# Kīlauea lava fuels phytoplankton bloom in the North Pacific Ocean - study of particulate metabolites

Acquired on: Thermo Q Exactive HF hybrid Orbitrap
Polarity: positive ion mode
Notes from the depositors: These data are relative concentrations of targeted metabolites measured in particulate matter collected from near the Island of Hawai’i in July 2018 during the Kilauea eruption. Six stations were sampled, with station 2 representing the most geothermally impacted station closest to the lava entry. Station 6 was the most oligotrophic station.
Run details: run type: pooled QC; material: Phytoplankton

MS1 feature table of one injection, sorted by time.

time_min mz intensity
15.29 424.6793 4.5e4
15.29 145.0753 6.6e4
15.30 183.0335 5.0e4
15.30 132.0353 3.9e4
15.30 147.0733 3.1e4
15.31 114.0916 2.2e5
15.31 102.0917 1.1e5
15.31 213.9245 5.0e4
15.31 101.9800 3.7e4
15.31 111.5220 3.6e4
15.32 144.8900 1.0e5
15.32 146.8867 4.9e4
15.32 122.4759 3.3e4
15.33 214.2521 3.6e4
15.33 750.4072 5.9e4
15.34 152.0566 5.7e4
15.35 131.5336 2.6e5
15.35 102.0917 1.1e5
15.38 336.0530 3.1e4
15.42 145.0754 3.5e4
15.42 91.0296 1.3e5
15.44 102.0917 1.2e5
15.45 110.5221 1.9e5
15.47 214.2555 3.5e4
15.47 95.0495 3.2e4
15.47 102.0917 1.1e5
15.48 105.0451 1.2e5
15.48 144.8918 6.1e4
15.49 145.0732 8.9e4
15.49 214.2521 4.0e4
15.49 147.0733 3.9e4
15.49 144.8899 1.0e5
15.51 145.0751 5.4e4
15.52 102.0917 1.1e5
15.53 123.5505 3.8e4
15.53 340.0474 4.7e4
15.58 91.0296 1.4e5
15.59 110.5221 1.4e5
15.59 105.0451 1.2e5
15.60 314.7793 4.6e4
15.61 213.9242 3.2e4
15.61 164.9204 9.1e4
15.62 111.5222 3.2e4
15.62 110.5221 1.5e5
15.64 114.0916 2.2e5
15.65 709.0732 9.0e4
15.67 91.0296 1.3e5
15.72 102.0917 1.3e5
15.73 105.0451 1.2e5
15.76 568.5659 4.5e4
15.77 719.0572 3.7e4
15.77 713.0673 1.7e5
15.80 105.0450 1.2e5
15.81 132.0353 3.3e4
15.84 292.7848 4.5e4
15.85 115.0589 4.2e4
15.85 718.0227 1.2e5
15.87 316.7764 3.1e4
15.89 115.5574 6.8e4
15.89 350.7434 3.4e4
15.94 312.7822 3.1e4
15.96 114.0916 2.0e5
15.97 91.0296 1.3e5
15.99 343.0056 6.6e4
16.00 105.0450 1.1e5
16.06 717.0610 8.3e4
16.10 105.0451 1.0e5
16.10 131.5336 2.0e5
16.12 105.0450 1.2e5
16.14 711.0701 1.4e5
16.16 105.0450 1.1e5
16.16 352.7405 3.4e4
16.19 105.0450 1.0e5
16.21 145.0732 6.4e4
16.21 115.0604 3.2e4
16.21 144.8917 3.5e4
16.22 144.8896 7.7e4
16.22 146.8860 3.4e4
16.22 213.9234 3.3e4
16.23 145.0754 3.4e4
16.25 114.5586 3.5e5
16.26 248.1700 4.8e4
16.27 338.0502 5.6e4
16.28 110.5221 1.3e5
16.35 314.8677 3.3e4
16.37 105.0451 1.1e5
16.38 145.0729 4.5e4
16.39 144.5320 3.1e4
16.41 345.0027 5.5e4
16.43 297.9359 5.1e4
16.48 115.0589 4.5e4
16.49 294.7819 3.5e4
16.53 91.0296 1.1e5
16.56 144.8903 5.7e4
16.61 714.0282 5.5e4
16.63 144.5321 3.1e4
16.68 715.0643 1.4e5
16.68 174.1277 5.7e4
16.69 179.0636 5.7e4
16.69 134.0965 3.9e4
